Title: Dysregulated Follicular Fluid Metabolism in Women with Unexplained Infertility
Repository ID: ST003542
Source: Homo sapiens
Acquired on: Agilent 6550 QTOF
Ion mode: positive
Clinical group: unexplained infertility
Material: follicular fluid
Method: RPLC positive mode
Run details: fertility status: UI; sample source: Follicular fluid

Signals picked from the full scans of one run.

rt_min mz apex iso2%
8.14 129.0971 2.9e3 -
8.14 173.1312 2.8e3 -
8.14 112.9988 2.7e3 -
8.14 445.2920 2.2e3 -
8.14 452.0670 1.9e3 -
8.14 435.2838 1.7e3 -
8.14 371.0989 1.6e3 -
8.25 311.1844 5.0e3 -
8.25 450.0699 2.9e3 -
8.25 430.2999 2.3e3 -
8.25 232.0739 2.0e3 -
8.25 307.1887 2.0e3 -
8.25 261.2196 1.9e3 -
8.25 330.2978 1.9e3 -
8.25 312.2503 1.8e3 -
8.25 343.2228 1.7e3 -
8.25 293.2437 1.6e3 -
8.25 428.3325 1.1e3 -
8.30 297.2384 6.3e3 -
8.30 490.2870 4.8e3 -
8.30 366.2975 3.8e3 -
8.30 363.2188 3.6e3 -
8.30 429.2611 3.4e3 -
8.30 163.1112 3.3e3 -
8.30 149.0585 3.1e3 -
8.30 330.2446 2.9e3 -
8.30 319.2235 2.8e3 -
8.30 352.2398 2.5e3 -
8.30 139.0488 2.5e3 -
8.30 285.2200 2.4e3 -
8.30 412.3383 2.4e3 -
8.30 152.0686 2.2e3 -
8.30 243.1001 1.9e3 -
8.30 113.0830 1.7e3 -
8.30 326.2674 1.6e3 -
8.30 267.2295 1.6e3 -
8.30 408.2761 1.4e3 -
8.30 329.1699 1.4e3 -
8.38 342.2981 7.3e3 -
8.38 177.1263 5.4e3 -
8.38 117.0693 4.8e3 -
8.38 437.2996 4.5e3 -
8.38 298.2721 4.0e3 -
8.38 429.2963 4.0e3 -
8.38 440.3338 3.0e3 -
8.38 152.0575 2.8e3 -
8.38 590.3646 2.8e3 -
8.38 269.0986 2.7e3 -
8.38 254.2461 2.3e3 -
8.38 249.2191 2.0e3 -
8.38 474.3550 2.0e3 -
8.38 263.0802 2.0e3 -
8.38 297.1922 1.8e3 -
8.38 307.2229 1.7e3 -
8.38 467.3538 1.6e3 -
8.38 388.3395 1.3e3 -
8.44 416.3301 5.4e3 -
8.44 411.2867 3.1e3 -
8.44 492.3082 2.8e3 -
8.44 386.2686 2.6e3 -
8.44 341.2654 2.5e3 -
8.44 403.2295 2.5e3 -
8.44 371.2538 2.4e3 -
8.44 476.3086 2.3e3 -
8.44 420.3087 2.1e3 -
8.44 309.2394 2.0e3 -
8.44 427.2816 1.9e3 -
8.44 195.1337 1.6e3 -
8.44 493.3106 1.6e3 -
8.44 376.3380 1.4e3 -
8.44 674.2036 1.4e3 -
8.44 437.3415 1.4e3 -
8.44 457.3282 1.2e3 -
8.53 417.3338 5.3e3 -
8.53 400.2822 4.6e3 -
8.53 448.2904 4.2e3 -
8.53 384.3086 3.7e3 -
8.53 458.3563 3.6e3 -
8.53 618.3604 3.5e3 -
8.53 583.2506 2.9e3 -
8.53 462.3880 2.6e3 -
8.53 372.2545 2.4e3 -
8.53 311.2535 2.3e3 -
8.53 374.3212 2.2e3 -
8.53 464.3699 1.9e3 -
8.53 319.2827 1.9e3 -
8.53 360.2326 1.8e3 -
8.53 307.2611 1.7e3 -
8.53 119.1054 1.7e3 -
8.53 306.2495 1.6e3 -
8.53 391.2793 1.5e3 -
8.53 376.2005 1.3e3 -
8.58 364.3393 5.8e3 -
8.58 368.3127 5.8e3 -
8.58 442.3493 5.8e3 -
8.58 321.2393 5.2e3 -
8.58 323.2550 5.1e3 -
8.58 324.2878 5.0e3 -
8.58 730.2303 4.7e3 -
8.58 488.3376 3.7e3 -
